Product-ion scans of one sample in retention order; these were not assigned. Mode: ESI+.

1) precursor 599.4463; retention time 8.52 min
95.0854	6
130.0600	6
147.0569	4
159.1139	4
166.0635	5
169.2050	6
196.1701	5
221.1070	3
222.9862	3
228.0988	4
245.1303	3
247.0229	4
247.1107	4
256.1529	3
277.1722	3
278.0716	3
283.2581	8
284.8176	6
287.1432	3
304.1057	3
309.2826	3
311.2943	4
322.2437	4
333.1940	3
369.1638	4
373.1115	5
377.1851	4
439.3376	4
460.3664	3
501.3797	4
559.3120	5
559.3795	4
583.4597	3
597.4317	55
597.5967	5
599.4478	100

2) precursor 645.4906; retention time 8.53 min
643.4763	35
645.4903	100

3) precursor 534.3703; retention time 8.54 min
96.0792	4
123.1145	3
141.0780	4
162.9128	8
195.1195	6
197.1067	4
199.0983	4
247.2499	4
265.0570	16
271.0963	3
282.2797	11
285.8124	5
293.2856	5
311.2972	8
316.8027	3
321.1271	43
322.1277	13
330.2456	4
363.8002	5
366.0492	5
377.1898	100
378.1872	25
400.1533	4
402.7013	5
433.2552	28
434.2505	7
436.2549	6
441.8988	4
457.1231	3
487.3160	4
489.2971	6
518.4136	3
531.3992	4

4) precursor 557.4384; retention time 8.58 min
271.1530	1
555.4240	17
557.4381	100

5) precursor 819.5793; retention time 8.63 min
101.0583	2
105.0722	4
111.1170	3
131.1068	2
132.1012	2
133.0723	3
169.0733	2
171.0579	2
171.0939	2
177.1143	3
190.9081	2
198.1200	2
209.1625	2
213.1468	6
266.1201	2
284.2672	3
285.2462	3
287.1461	3
310.2810	2
311.2996	3
339.1339	3
340.3280	4
355.3342	3
365.3367	6
425.3604	2
432.1716	2
436.2666	2
462.3497	2
462.3927	2
483.2658	2
639.5639	2
763.4609	2
816.5139	2
817.5780	13
817.6946	2
819.5792	100

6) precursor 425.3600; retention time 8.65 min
109.0975	9
110.0956	9
123.0737	10
145.0950	8
161.1333	9
165.0989	6
173.0996	7
177.1569	9
188.0886	7
203.0720	6
205.1927	8
215.1796	9
217.1019	7
217.1521	8
229.1980	8
241.1250	7
242.8513	6
290.0722	7
303.1141	6
326.8003	5
343.1860	7
405.1788	9
406.1597	7
425.3601	100

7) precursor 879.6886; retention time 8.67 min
134.1067	1
136.0703	1
149.0593	1
153.0481	1
173.1200	1
175.0329	1
183.1404	1
194.0979	1
227.1584	1
239.1469	1
239.9909	1
252.1450	1
260.9045	1
283.2637	9
284.2701	4
309.2835	4
310.2837	3
311.2986	8
312.2951	4
313.3015	1
351.2307	1
381.3362	1
382.3401	1
455.3766	1
610.9915	1
630.4194	1
661.5566	1
701.1995	1
729.8204	1
812.6116	1
875.5786	1
876.7451	3
877.5764	1
877.6329	1
877.7535	3
879.6887	100

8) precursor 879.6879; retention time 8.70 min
140.0645	1
143.1060	1
162.0940	1
171.0146	1
191.1807	1
199.0928	1
242.1146	1
260.2457	1
262.0612	1
265.0504	1
269.2928	1
283.2660	8
284.2664	2
284.8134	1
307.2646	1
309.2785	5
310.2800	5
311.2929	10
312.2983	5
321.2345	1
337.3046	1
360.2996	1
375.1170	1
415.3426	1
431.2644	1
713.5153	2
875.6284	1
876.6168	1
876.7576	3
877.7526	2
879.6868	100

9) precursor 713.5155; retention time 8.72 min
109.0603	1
149.0583	1
159.0912	1
195.0022	1
215.0824	1
247.1380	1
309.2822	1
311.2954	1
314.1956	1
365.3417	1
366.3423	3
367.3438	1
368.3422	1
445.1623	1
454.3590	1
507.3737	1
710.4890	2
711.4825	1
713.5150	100

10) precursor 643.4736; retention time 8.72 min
157.0814	3
167.1787	3
174.0513	4
175.0907	5
198.1143	3
206.0600	3
212.0908	3
215.1517	3
216.0268	3
217.1621	3
244.0129	3
247.0985	4
260.0936	4
272.1166	3
273.1725	4
275.1578	3
301.1020	3
303.1578	4
309.2700	5
312.3170	3
315.1558	3
316.2538	3
323.2550	3
340.3286	4
355.0855	3
365.3392	19
373.1907	3
375.1407	3
379.2059	3
383.1965	4
405.3269	3
468.3141	3
468.9640	3
487.3134	3
641.4648	9
643.4724	100

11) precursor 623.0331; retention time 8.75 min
125.9907	6
287.9475	7
289.9434	6
290.9263	4
309.9527	4
329.9585	7
331.9537	13
349.9625	4
351.9580	9
353.9539	7
365.3401	5
373.9641	6
391.9738	4
393.9701	20
395.9697	5
411.9772	4
413.9777	17
415.9721	14
455.9833	18
457.9847	8
475.9941	19
477.9880	44
478.9826	5
540.0051	100
541.0070	12
558.0171	31
623.0299	98

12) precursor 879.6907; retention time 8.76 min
283.2592	4
284.2734	1
309.2797	6
310.2849	2
311.2929	3
312.2990	2
313.3001	1
323.2576	1
324.2627	1
876.7673	1
877.6180	1
877.7418	1
879.6887	100

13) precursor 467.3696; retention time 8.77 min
121.0625	7
144.0864	5
149.0219	7
150.0726	5
162.9086	6
163.1456	5
172.1272	7
176.0608	5
199.1463	5
211.1885	7
229.1568	5
242.0980	5
254.1839	4
286.9962	6
311.2039	4
348.1558	4
382.3905	5
422.3462	6
467.3699	100

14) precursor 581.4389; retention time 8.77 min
95.0815	3
102.0760	2
133.1046	2
145.1033	2
166.0931	2
167.0656	2
170.0581	2
173.0722	2
185.1008	2
187.1516	2
195.1040	2
197.1757	2
221.2301	2
243.1021	2
245.0372	2
247.2419	2
251.2325	2
253.2233	2
272.1613	2
280.2615	2
282.2856	2
283.2596	4
297.3020	2
300.3189	2
310.2869	3
310.3187	2
313.2861	2
323.2583	2
334.9698	2
339.3248	2
441.3169	2
442.3029	2
507.3098	2
561.5104	2
579.2970	2
581.4390	100

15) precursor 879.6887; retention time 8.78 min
283.2631	4
284.2644	1
309.2793	4
310.2807	3
311.2951	3
312.3002	2
313.2979	1
323.2575	1
876.7466	1
877.7364	1
879.6890	100

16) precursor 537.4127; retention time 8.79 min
152.0817	5
184.8845	6
189.1266	8
199.0915	7
212.2019	8
225.0451	6
225.1617	6
227.0885	8
233.1247	5
242.8485	8
255.2384	6
256.2692	6
281.2953	7
282.2804	52
283.2778	7
284.8047	5
299.3092	9
311.1378	6
354.8141	6
363.7835	7
382.8029	6
408.7824	12
435.1313	5
441.2190	8
477.2556	5
499.2757	5
537.4124	100

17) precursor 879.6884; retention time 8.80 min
283.2644	3
284.2603	1
309.2780	4
310.2823	1
311.2929	3
312.2983	3
313.3018	1
323.2534	1
879.6902	100

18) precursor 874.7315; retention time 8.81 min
283.2622	5
309.2787	91
310.2823	18
311.2931	100
312.2982	21
323.2560	2
337.3048	2
874.7327	3

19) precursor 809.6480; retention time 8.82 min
109.1004	2
148.0439	1
149.1095	1
184.1258	2
205.1311	1
214.1186	1
215.1267	2
222.1420	2
227.0338	1
239.1331	1
266.9659	1
283.2615	10
289.1724	1
302.9997	1
309.2821	3
310.2748	2
311.2900	2
312.3035	2
313.3012	2
323.1940	1
327.2065	1
339.2876	1
339.3259	1
372.1616	1
402.3471	1
415.0876	1
415.1212	2
421.3279	1
445.3310	1
447.2645	1
465.3127	1
528.2913	1
590.1693	1
645.5435	2
807.5526	2
809.6465	100

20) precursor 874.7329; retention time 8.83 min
283.2604	4
309.2783	91
310.2822	14
311.2944	100
312.2961	18
353.3395	2
874.7227	4

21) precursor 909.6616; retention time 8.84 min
133.0851	5
135.1195	5
162.9271	8
189.0811	7
226.9546	5
229.1480	4
253.0517	6
270.1914	5
279.2319	5
284.8149	5
285.8202	5
293.1382	5
296.1611	4
309.2730	11
310.2780	6
311.2996	5
314.9795	6
320.1591	8
323.2523	14
324.2688	8
391.1982	5
454.3853	6
473.3161	5
496.3549	5
522.0848	7
644.9644	6
668.4855	4
741.5178	5
749.5070	5
870.1450	5
889.0243	6
905.7107	24
906.7222	30
907.6291	10
907.7241	16
909.6648	100

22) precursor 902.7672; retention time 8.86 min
146.9089	4
154.0867	7
176.0608	4
182.0460	6
191.9101	5
205.1988	6
219.0749	5
228.1304	5
264.0934	4
265.2125	6
269.1877	6
283.2683	6
284.2680	6
284.8116	8
287.1432	5
300.8160	6
309.2789	100
310.2827	37
311.1795	7
311.2901	45
314.0347	4
321.2472	5
323.2531	18
324.2583	4
325.2633	7
337.3139	31
338.3157	21
340.0374	6
342.1957	4
352.1872	6
443.1913	6
631.4447	4
695.4656	4
732.4590	5
900.6360	4
902.7589	20

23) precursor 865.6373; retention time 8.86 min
117.0898	7
142.9400	18
165.1129	6
166.0584	9
184.1156	6
185.0746	6
190.1315	10
199.0926	20
217.1205	7
227.0551	6
238.1817	7
254.1501	7
256.1511	8
267.1759	7
283.2528	6
303.2236	10
309.2740	28
323.2599	21
337.2583	8
391.3481	8
411.3568	8
419.1169	7
455.3208	6
460.2654	6
477.7622	6
484.2198	7
557.0212	7
570.9852	6
586.0798	8
620.5276	8
723.5543	7
769.7758	8
782.4904	8
805.4832	6
863.5760	7
865.6434	100

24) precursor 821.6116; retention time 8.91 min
109.0969	5
143.1036	7
165.1624	6
190.8964	5
195.2036	4
197.1449	5
199.0642	5
203.1341	5
210.9745	4
211.2036	6
231.1553	5
240.2412	8
257.1797	4
284.8143	5
305.2422	4
309.2829	19
314.1374	5
319.2279	5
323.2635	6
332.9900	5
362.1010	9
369.3494	5
389.3352	4
399.1804	6
435.3342	4
523.4024	4
537.3502	4
568.3896	15
584.2775	5
600.3855	4
693.6180	5
781.5787	7
803.5219	4
819.5148	4
819.5695	4
821.6042	100

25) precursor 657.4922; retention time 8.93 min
136.0760	4
144.0760	4
149.1283	8
164.0935	3
187.0334	3
199.0904	2
225.1454	2
227.1269	4
245.1432	3
246.8314	3
265.1983	2
283.2622	5
307.2635	3
309.2794	3
323.2806	3
331.1790	4
332.2632	2
339.2832	3
342.9792	2
354.3459	3
356.3466	3
383.2462	3
393.1379	3
413.0995	4
467.3777	3
489.3446	3
491.3904	3
517.3991	3
519.3983	3
561.4033	2
584.8889	3
611.2414	2
613.4595	3
629.4255	2
655.4739	23
657.4874	100

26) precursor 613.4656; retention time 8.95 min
140.0735	6
145.1042	4
151.0934	7
178.0305	6
189.1030	5
202.0804	5
211.1554	5
217.1399	6
219.0698	5
252.2027	6
262.0626	6
270.2230	8
278.1869	5
282.2900	8
283.2729	7
284.2596	4
285.2736	5
310.2862	5
313.2698	7
331.1941	8
331.9585	5
347.0352	5
354.3369	5
385.1885	6
400.9613	4
452.2897	5
484.3630	5
495.9738	6
506.3435	6
553.5234	6
570.5115	4
610.4456	5
611.4493	6
613.4655	100

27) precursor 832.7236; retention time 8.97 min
142.9455	4
181.1174	3
182.8776	5
183.1358	5
201.1075	3
219.0536	4
223.2054	4
227.1666	3
235.2358	4
255.2253	4
259.1502	3
281.1461	5
283.2640	100
284.2673	22
285.2638	5
285.8096	3
299.0735	4
309.2789	22
310.2783	3
311.2936	63
312.3060	6
313.3042	5
370.7893	3
373.1942	4
377.3007	3
394.9182	4
421.1857	3
471.3697	3
589.3770	4
590.9865	4
636.5572	3
669.4480	3
727.4327	3
829.6714	3
830.6169	5
832.7217	22

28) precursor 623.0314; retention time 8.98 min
125.9915	4
245.9371	4
269.9386	5
287.9447	5
289.9438	10
290.9273	6
291.9374	5
311.9502	3
329.9573	5
331.9532	14
333.9484	4
351.9597	8
353.9587	5
354.9413	3
391.9760	4
393.9714	23
395.9652	9
411.9857	4
413.9793	19
415.9735	16
455.9875	21
457.9835	7
475.9951	26
477.9905	40
478.9936	4
540.0067	100
541.0121	11
558.0169	30
559.0197	4
623.0328	83

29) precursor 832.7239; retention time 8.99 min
95.0859	4
131.0699	3
173.1119	4
175.1410	4
183.1392	4
200.0961	4
220.2149	3
243.2105	5
247.1121	4
265.1011	3
278.1897	4
283.2628	76
284.2687	9
289.0313	4
302.9484	3
307.2670	3
309.2770	26
311.2939	100
312.3008	11
314.1613	3
330.7745	3
337.3367	4
367.2195	3
402.2477	3
415.2774	6
430.2898	4
471.3387	3
477.2100	3
480.3257	4
507.3466	3
535.3675	5
557.3391	3
597.3984	3
629.3941	4
804.0135	3
830.5880	8

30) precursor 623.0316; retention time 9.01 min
245.9363	4
247.9319	4
269.9383	5
269.9998	4
274.9310	4
287.9494	5
289.9449	8
290.0073	3
290.9278	5
291.9384	5
329.9566	6
331.9530	11
333.9472	5
349.9631	4
351.9599	9
352.9446	4
353.9568	7
371.9706	3
373.9640	5
393.9706	23
395.9677	5
413.9778	15
415.9718	16
416.9557	4
455.9884	23
457.9879	7
475.9934	24
476.9936	4
477.9890	40
478.9853	5
493.9979	4
540.0059	100
541.0097	15
558.0160	37
559.0220	5
623.0335	91

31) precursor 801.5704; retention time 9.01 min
283.2627	100
284.2671	11
311.2946	87
312.2974	10
801.5677	17

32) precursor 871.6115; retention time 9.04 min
96.1352	8
113.0600	7
138.0620	7
140.0785	7
142.9314	7
144.0484	8
171.1348	8
173.1434	10
175.0367	7
179.9678	6
190.8997	8
216.0901	6
229.1508	7
232.0563	8
233.1208	6
300.3011	7
309.2779	84
310.2934	11
311.2517	6
311.2952	84
312.2962	18
323.2582	17
343.1385	8
368.3625	7
415.3407	8
469.3322	8
546.2363	7
558.2150	8
615.3434	6
646.5367	7
809.6302	6
867.6718	6
868.6264	6
868.6562	8
869.6513	8
871.6093	100

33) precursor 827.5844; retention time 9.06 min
117.0868	1
125.0756	2
137.1266	1
146.9146	2
152.1044	1
153.1268	1
157.1196	2
171.1383	9
172.1385	3
185.8893	1
222.9768	1
232.1474	1
240.0573	2
242.9880	1
247.0509	2
259.2004	2
283.2604	5
284.8140	1
309.2796	14
310.2842	3
311.2960	10
337.3093	2
342.7786	1
469.3272	2
478.9324	1
521.3990	1
521.4871	1
611.2996	1
623.8576	1
684.9811	2
689.6006	1
747.0325	1
823.6023	2
824.6209	2
825.6134	10
827.5844	100

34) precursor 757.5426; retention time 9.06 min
145.0906	6
151.0766	8
161.1404	5
170.0814	7
171.1362	8
184.0792	7
191.1089	8
195.1793	7
198.1224	5
219.1741	6
247.2469	5
279.2419	6
283.2585	15
284.2645	8
299.0661	7
309.2740	8
311.2913	10
315.0855	6
323.1440	5
367.3762	5
374.3602	5
399.0252	5
419.2753	6
451.2148	6
465.3798	7
471.3308	5
523.4017	5
556.4106	7
588.4503	6
634.1928	5
659.5218	7
661.4032	6
678.5253	7
753.5295	8
754.5411	6
757.5449	100

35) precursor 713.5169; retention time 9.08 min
148.1192	1
167.1543	1
177.1562	1
195.0097	1
208.0604	1
209.9854	1
213.9807	1
261.2212	1
265.1442	1
267.1249	1
273.9741	1
283.2648	2
284.2783	1
297.2839	2
305.2161	1
308.8961	1
309.2780	1
311.2959	5
312.2927	2
342.1908	1
353.1830	1
359.2596	1
437.1473	1
457.2676	1
457.3011	1
471.3535	1
482.3313	1
495.4030	1
541.3052	1
544.4359	1
567.3168	1
575.4641	1
710.5279	1
710.6020	1
711.5405	1
713.5165	100

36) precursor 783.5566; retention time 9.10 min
124.0883	1
124.1115	2
133.0823	1
144.0818	1
150.0774	1
151.1069	1
162.0535	2
171.1393	3
172.1380	2
178.1146	1
181.0950	1
191.9095	1
197.0808	1
220.0871	1
233.1198	2
259.9748	1
281.8237	1
283.2628	44
284.2653	2
296.2220	1
309.2796	5
311.2945	43
312.2938	1
323.2507	2
350.1179	1
367.3561	45
368.3575	10
369.3560	3
381.2338	1
463.3064	1
472.3379	1
475.0610	1
487.9600	1
779.6037	1
781.4841	1
783.5563	100

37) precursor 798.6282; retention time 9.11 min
133.0890	3
184.0712	3
221.1388	2
283.2651	3
367.3564	100
368.3605	25
369.3610	4
796.5942	3

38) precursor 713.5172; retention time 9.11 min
95.0838	6
123.1172	13
132.1065	10
133.0899	7
134.0873	9
174.0647	6
177.1067	11
195.0042	8
196.0810	6
211.0896	7
212.1078	7
215.1305	16
283.2558	10
284.8331	6
309.2811	14
310.1844	8
311.2981	14
312.2981	8
319.2438	8
326.3130	7
329.0003	6
339.3235	11
340.1449	7
366.3136	6
367.3546	100
368.3599	15
384.1721	6
467.3634	6
555.3970	6
566.5327	6
576.5003	10
593.4095	6
656.4667	6
702.4377	6
710.5314	9
713.5132	28

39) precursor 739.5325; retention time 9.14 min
133.0880	1
171.1366	1
177.1128	2
200.0598	1
221.0857	1
262.2655	1
268.8258	1
279.2227	1
283.1729	1
283.2646	1
307.2619	1
309.2743	3
310.2869	2
311.2859	2
337.3076	1
367.3573	32
368.3563	11
369.3629	1
393.3843	1
394.3709	1
455.4131	1
595.4264	1
671.5096	1
693.5468	1
735.6438	1
736.6326	1
737.6561	1
739.5319	100

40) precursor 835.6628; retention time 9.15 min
101.0567	1
147.1143	1
262.2504	1
283.2643	12
284.2673	2
285.2635	1
309.2779	4
310.2834	2
311.2916	9
312.2990	3
313.3034	1
351.2712	1
587.4260	1
622.0199	1
671.4258	1
671.4932	1
832.7220	4
833.6541	1
833.7179	2
835.6628	100

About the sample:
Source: Actinomycetes
Data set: T ISH SEVEN STRAIN MODELLING
